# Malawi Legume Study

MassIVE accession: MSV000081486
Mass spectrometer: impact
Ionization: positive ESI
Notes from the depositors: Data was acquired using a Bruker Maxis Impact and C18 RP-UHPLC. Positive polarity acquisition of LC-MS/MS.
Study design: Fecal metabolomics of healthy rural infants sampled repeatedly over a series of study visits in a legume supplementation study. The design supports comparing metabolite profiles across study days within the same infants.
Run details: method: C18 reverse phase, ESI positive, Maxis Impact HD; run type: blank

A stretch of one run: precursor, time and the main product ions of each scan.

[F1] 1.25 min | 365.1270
strong (>30%): 177.0210 204.8233 262.9057 263.0731 277.8894 288.9018 298.0649 319.8832 335.1664 337.0459 339.2249 341.0332 342.8359 363.1468

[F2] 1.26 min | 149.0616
strong (>30%): 149.0595
medium (5-30%): 105.0321 132.0089
weak (<5%): 99.0443 114.9691

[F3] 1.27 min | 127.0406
strong (>30%): 84.9606 127.0386
medium (5-30%): 96.0004 102.9690 108.0434 109.0265 109.0644 112.9654

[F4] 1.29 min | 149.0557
strong (>30%): 149.0596
medium (5-30%): 98.9714 105.0296 137.0285 140.8230
weak (<5%): 90.9326 124.9764 131.0051

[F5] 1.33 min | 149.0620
strong (>30%): 149.0614
medium (5-30%): 80.9478 84.9575 88.0342 105.0332 131.0639 132.0048 136.0218
weak (<5%): 126.9233

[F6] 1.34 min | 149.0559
strong (>30%): 149.0589
medium (5-30%): 105.0340 130.0065 131.0914
weak (<5%): 77.0394 97.0075 105.9591 106.0358 133.0053

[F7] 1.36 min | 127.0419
strong (>30%): 84.9599 127.0396
medium (5-30%): 82.0606 83.0493 84.0440 99.0539

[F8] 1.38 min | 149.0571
strong (>30%): 105.0334 149.0596
medium (5-30%): 105.9713 117.0268 136.9943
weak (<5%): 77.0381 109.0656 131.9990 136.0181

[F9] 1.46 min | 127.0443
strong (>30%): 84.9571 102.9704 105.0386
medium (5-30%): 80.0456 83.9777 98.9583 108.0453

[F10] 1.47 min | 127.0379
strong (>30%): 84.9594 127.0400
medium (5-30%): 108.0446

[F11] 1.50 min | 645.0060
strong (>30%): 331.1188 368.9787 383.0557 424.7869 431.5127 435.9852 449.9224 452.8424 492.8323 505.0150 512.8447 532.9039 581.9964 589.9756

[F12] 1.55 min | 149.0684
strong (>30%): 78.9959 105.0337 132.0116 134.0245 137.0285 138.0322
medium (5-30%): 80.9928 88.0777 109.0026 122.0183 127.0106 130.0884 146.9916

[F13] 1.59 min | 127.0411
strong (>30%): 127.0393
medium (5-30%): 84.9601 102.9707
weak (<5%): 97.0285 100.0753

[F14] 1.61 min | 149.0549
strong (>30%): 105.0330 122.0158 127.0436
medium (5-30%): 77.0388 114.9881 131.9993

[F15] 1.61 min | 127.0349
strong (>30%): 84.9611 104.0173
medium (5-30%): 108.0427 111.9933 112.0288 117.0497 120.9805

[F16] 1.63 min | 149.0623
strong (>30%): 149.0597
medium (5-30%): 80.9923 98.9613 105.0316 122.0181 144.9832 147.0063
weak (<5%): 130.0107

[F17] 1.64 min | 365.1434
strong (>30%): 145.0070 195.0952 228.0528 247.0934 250.0617 282.8861 310.1689 318.0172 319.1490 325.0252 339.1523 340.2119 343.0403 345.0470

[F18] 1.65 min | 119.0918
strong (>30%): 78.9842 97.0168 119.0911

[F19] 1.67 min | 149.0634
strong (>30%): 105.0326 149.0601
medium (5-30%): 84.9648 85.0638 95.0467 120.0202 126.0457 128.0408 130.0065 130.0861 131.0510 132.0083 135.0414

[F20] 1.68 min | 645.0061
strong (>30%): 126.0554 158.9925 223.9776 331.1408 331.9098 338.1082 373.3840 375.0435 386.2327 406.9046 420.8243 518.3892 542.9133 645.0118

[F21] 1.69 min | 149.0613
strong (>30%): 149.0609
medium (5-30%): 77.0371 99.0439 105.0334 126.0243 131.9828 132.0058 132.0933

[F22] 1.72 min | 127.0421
strong (>30%): 84.9590 102.9703 108.0469 116.0037
medium (5-30%): 86.9541

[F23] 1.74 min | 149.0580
strong (>30%): 149.0606
medium (5-30%): 88.0396 105.0338 122.0218
weak (<5%): 78.9974 88.9523 134.0166 138.0175 146.0419

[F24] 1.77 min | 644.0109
strong (>30%): 644.0101
medium (5-30%): 168.0450 179.0072 291.9355 331.0724 337.0989 338.2081 344.7995 350.8772 409.0683 461.4189 491.9439 492.8737 641.2619

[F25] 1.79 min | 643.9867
strong (>30%): 241.0350 332.9042 425.4720 442.8335 446.7981 459.0344 478.1316 497.0326 504.9256 543.4219 580.9191 593.9356 622.0261 627.3000

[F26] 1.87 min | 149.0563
strong (>30%): 149.0597
medium (5-30%): 102.9797 105.0346 116.0283 125.0170 130.0844 132.0959
weak (<5%): 145.0031

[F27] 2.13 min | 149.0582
strong (>30%): 149.0603
medium (5-30%): 99.9183 105.0341 125.0186 128.9951
weak (<5%): 122.0149 131.9247 132.0019 132.0979 140.9732

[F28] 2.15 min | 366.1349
strong (>30%): 84.0574 171.0323 176.0266 192.8954 219.0544 237.0219 237.9820 278.1620 322.2668 341.2363 342.9085 347.2182 347.9924 366.1370

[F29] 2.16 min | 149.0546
strong (>30%): 105.0347 106.0362
medium (5-30%): 80.9922 84.9618 110.9928 126.9968 130.0113 130.0861 131.0123 131.9990

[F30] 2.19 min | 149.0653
strong (>30%): 105.0334 106.0108 122.0254 126.9867 127.0108 138.0030

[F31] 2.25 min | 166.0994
strong (>30%): 84.9601 143.9971 166.0969
medium (5-30%): 102.9707 120.9786 125.0151 135.0463 138.0573 138.9965 143.9055 144.1051 148.0859 162.0067 163.0016

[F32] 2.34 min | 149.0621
strong (>30%): 149.0599
medium (5-30%): 105.0326 124.0349 140.0003
weak (<5%): 144.9733

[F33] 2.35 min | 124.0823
strong (>30%): 83.0568 84.9565

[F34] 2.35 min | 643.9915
strong (>30%): 197.1561 205.0926 217.9175 318.9957 328.9850 335.0602 340.8112 365.0828 430.6889 440.0924 523.1132 547.7636 558.1685 622.0234

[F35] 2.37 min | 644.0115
strong (>30%): 644.0140
medium (5-30%): 225.9701 288.9451 348.8361 357.2168 360.8712 369.0050 408.0612 432.1117 435.9846 439.8951 514.4139 578.9995 590.5685

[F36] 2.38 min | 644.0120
strong (>30%): 644.0116
medium (5-30%): 84.0270 327.3911 329.1558 367.1318 425.0725 464.9521 530.3637 537.9624 543.8632 546.4136 550.9053 595.6523 641.0103

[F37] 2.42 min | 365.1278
strong (>30%): 170.0657 184.9699 205.0809 227.0918 227.9713 237.0282 277.0079 282.1260 293.1212 299.1336 320.0120 344.6809 353.9866 363.2082

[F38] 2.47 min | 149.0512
strong (>30%): 105.0366 125.0512 135.9980 139.0421
medium (5-30%): 123.9751 130.0867 141.0234

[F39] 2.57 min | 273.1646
strong (>30%): 273.1678
medium (5-30%): 105.0355 143.0865 175.0204 192.8777 192.9109 217.0278 224.0085 229.0348 235.0398 243.0526 245.0674 250.9300 269.0319

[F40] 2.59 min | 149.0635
strong (>30%): 149.0603
medium (5-30%): 105.0320 130.0056 130.0922
weak (<5%): 99.0060 125.0358 135.0220

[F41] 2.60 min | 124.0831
strong (>30%): 124.0870
medium (5-30%): 84.9612 103.0352 116.9801

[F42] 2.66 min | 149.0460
strong (>30%): 84.9619 88.0133 105.0326 116.0295 123.0819 123.9309 132.0024
medium (5-30%): 130.0853

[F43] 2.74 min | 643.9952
strong (>30%): 83.0224 215.0281 292.1343 299.1184 350.9546 359.4232 371.8349 391.1410 454.7251 474.0285 483.8800 527.9886 541.9802 589.8691

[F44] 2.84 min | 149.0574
strong (>30%): 149.0591
medium (5-30%): 104.0054 105.0341
weak (<5%): 82.9449 128.9964

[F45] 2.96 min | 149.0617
strong (>30%): 105.0341 149.0608
medium (5-30%): 99.0006 106.9280
weak (<5%): 122.0174

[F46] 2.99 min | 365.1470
strong (>30%): 111.0793 136.0616 140.0708 185.9771 235.0056 238.9985 245.9897 263.0180 275.7480 284.8097 289.1010 307.0509 321.2005 337.1996

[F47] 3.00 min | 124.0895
strong (>30%): 124.0859
medium (5-30%): 84.9595 107.0610 108.9426 111.0444

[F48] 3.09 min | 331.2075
strong (>30%): 149.0593 331.2108
medium (5-30%): 80.9340 123.0136 156.9599 176.0340 199.9266 241.0177 248.8923 317.9516 329.2037
weak (<5%): 113.8587 260.8903 266.0952

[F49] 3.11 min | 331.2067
strong (>30%): 149.0588 331.2098
medium (5-30%): 86.1000 149.0215 150.0674 182.0445 217.9847 220.1078 242.9070 252.1265 288.9699 289.0695 290.0765 329.1886

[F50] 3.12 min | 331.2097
strong (>30%): 149.0609 331.2094
medium (5-30%): 150.0607 329.1926
weak (<5%): 85.1000 89.0581 105.0342 150.1503 187.0550 202.9196 286.9041 309.1238 313.2696 329.1505

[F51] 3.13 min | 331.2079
strong (>30%): 149.0606 331.2109
medium (5-30%): 150.0612 218.1641 291.1292 329.1953
weak (<5%): 85.0994 168.0349 193.0607 235.0185 247.0025 259.7063 266.0007 299.2071

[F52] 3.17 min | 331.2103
strong (>30%): 149.0601 331.2091
medium (5-30%): 105.0327 329.1923
weak (<5%): 121.0651 150.0639 151.1100 158.9989 218.0585 222.9349 244.0071 246.9594 285.9224 322.0418

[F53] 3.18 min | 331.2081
strong (>30%): 149.0588 331.2085
medium (5-30%): 329.1192 329.1957
weak (<5%): 86.0839 105.0358 114.0497 141.0285 179.1072 195.0358 205.9892 223.1806 249.0485 328.2631

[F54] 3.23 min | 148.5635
strong (>30%): 81.0662 104.0417 129.0227 131.9294 147.0349

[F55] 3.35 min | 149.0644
strong (>30%): 105.0332
medium (5-30%): 97.9896 105.9366 138.0025

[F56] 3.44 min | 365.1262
strong (>30%): 85.0667 115.0781 136.9253 148.8972 185.0422 212.9464 218.9163 220.9322 237.0307 249.0844 261.0202 285.1053 329.9855 355.8618

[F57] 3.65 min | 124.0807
strong (>30%): 84.9626

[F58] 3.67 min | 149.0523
strong (>30%): 105.0326 137.0431 137.9024 138.0009
medium (5-30%): 132.0014

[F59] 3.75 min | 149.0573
strong (>30%): 105.0334 149.0606
medium (5-30%): 122.0120 132.0027 134.0315
weak (<5%): 84.9621

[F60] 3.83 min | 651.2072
strong (>30%): 337.1047
medium (5-30%): 177.0086 337.0427 338.0404 338.1148 339.1181 353.1826 464.9578 487.9880 528.1127 576.1810 588.3580
weak (<5%): 169.9830 445.9292

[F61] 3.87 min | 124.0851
strong (>30%): 124.0874
weak (<5%): 83.0567 90.9473 108.0446 121.0384

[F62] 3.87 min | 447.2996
strong (>30%): 112.9936 140.9930 149.0621 195.0246 201.9857 203.0682 257.0631 259.0799 274.0207 313.6939 353.1763 374.2295 393.1328 415.7061

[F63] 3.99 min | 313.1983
strong (>30%): 149.0602 313.1991
medium (5-30%): 251.8821 260.9254 295.9227
weak (<5%): 123.0798 150.0727 150.9939 193.1290 209.0424 228.0586 250.0038 296.1842 311.1168

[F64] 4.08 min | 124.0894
strong (>30%): 124.0864
medium (5-30%): 83.0628 84.9607 102.9721

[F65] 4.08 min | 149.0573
strong (>30%): 149.0592
medium (5-30%): 84.0459 98.9858 105.0357 106.0367 122.0246 124.0367
weak (<5%): 144.9780 145.0364

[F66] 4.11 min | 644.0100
strong (>30%): 644.0167
medium (5-30%): 140.0630 265.0972 274.8333 353.9189 371.2253 375.9132 446.8486 452.9011 508.3604 550.9054 551.0198 585.4717 622.0312

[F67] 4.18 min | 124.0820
strong (>30%): 78.0336 84.9492

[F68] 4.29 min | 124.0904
strong (>30%): 124.0870
medium (5-30%): 97.0837

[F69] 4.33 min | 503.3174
strong (>30%): 503.3172
medium (5-30%): 190.0579 228.9808 283.2392 293.9669 337.1056 371.2433 387.0873 396.9867 412.1313 432.7970 437.9901 454.9953 456.0354

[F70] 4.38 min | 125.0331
strong (>30%): 84.9599
medium (5-30%): 79.0566 84.0469 84.0565 101.0312 102.9682 105.9778 113.0354

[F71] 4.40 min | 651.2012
strong (>30%): 337.1058
medium (5-30%): 157.9976 159.0095 178.9343 226.1225 229.1582 338.1068 350.8888 356.9864 437.3947 450.2001 477.8655 481.5193 547.3084

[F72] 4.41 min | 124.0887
strong (>30%): 124.0873
medium (5-30%): 84.9624 107.0558
weak (<5%): 84.0592

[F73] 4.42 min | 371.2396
strong (>30%): 371.2423
medium (5-30%): 140.0689 166.0633 194.9812 213.0039 248.9006 266.1155 274.0314 300.9101 301.0965 308.9207 320.1359 326.0952 359.0038

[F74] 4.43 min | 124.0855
strong (>30%): 124.0863
weak (<5%): 82.0648 83.0552 84.9577 108.0631 113.0256

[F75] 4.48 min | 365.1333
strong (>30%): 365.1351
medium (5-30%): 83.0827 143.0903 173.0512 243.0918 253.9411 287.0401 300.0482 318.0388 347.1892 356.2041 358.0467 359.1109 363.1822

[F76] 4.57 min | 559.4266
strong (>30%): 117.0911 175.1326 233.1768 541.3895
medium (5-30%): 161.0941 217.0863 227.9092 270.8568 291.2268 356.1784 503.4730 542.3276 549.7534 559.4206

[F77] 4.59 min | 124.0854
strong (>30%): 124.0871
weak (<5%): 83.0616 84.9595 105.0345

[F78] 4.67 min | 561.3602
strong (>30%): 561.3630
medium (5-30%): 228.9802 251.1913 331.2059 348.0183 380.7117 383.7060 392.0110 396.4765 431.1606 465.8753 522.4860 544.4771 558.0257

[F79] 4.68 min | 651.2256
strong (>30%): 337.1039
medium (5-30%): 117.0890 296.9745 315.0368 336.9778 338.1203 359.8650 371.0454 494.8164 496.1456 514.7228 521.7537 536.4732 648.4558

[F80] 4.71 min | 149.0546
strong (>30%): 149.0583
medium (5-30%): 97.9909 105.0331 106.9050 114.0889 143.0452

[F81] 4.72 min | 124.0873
strong (>30%): 124.0856
weak (<5%): 83.0614

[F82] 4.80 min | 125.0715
strong (>30%): 125.0742
medium (5-30%): 84.0443 84.9600 102.9703 115.9661

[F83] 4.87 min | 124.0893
strong (>30%): 124.0860
medium (5-30%): 80.0501 83.0426 113.9656 116.9717

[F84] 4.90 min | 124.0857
strong (>30%): 124.0877
medium (5-30%): 84.9584 100.0227
weak (<5%): 84.0453

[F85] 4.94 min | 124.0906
strong (>30%): 97.9923 113.9616

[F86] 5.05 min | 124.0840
strong (>30%): 124.0870
weak (<5%): 81.0712 84.0561 113.9600

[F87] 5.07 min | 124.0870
strong (>30%): 124.0868
medium (5-30%): 83.0583 84.0433
weak (<5%): 107.0583

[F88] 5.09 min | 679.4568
strong (>30%): 679.4594
medium (5-30%): 202.0288 205.9455 292.1837 337.0998 365.1342 378.9713 380.1923 440.9576 536.5654 553.0165 593.0011 609.3379 654.7964

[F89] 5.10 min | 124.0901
strong (>30%): 124.0877
medium (5-30%): 84.9593 100.0349
weak (<5%): 83.0695 120.9781

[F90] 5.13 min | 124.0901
strong (>30%): 124.0873
weak (<5%): 102.9702 105.9468

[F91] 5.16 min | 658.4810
strong (>30%): 117.0911 175.1335 233.1761
medium (5-30%): 99.0808 115.0731 118.0914 135.0988 175.1071 176.1394 231.1664 291.2157 349.2560 407.3091 658.4868
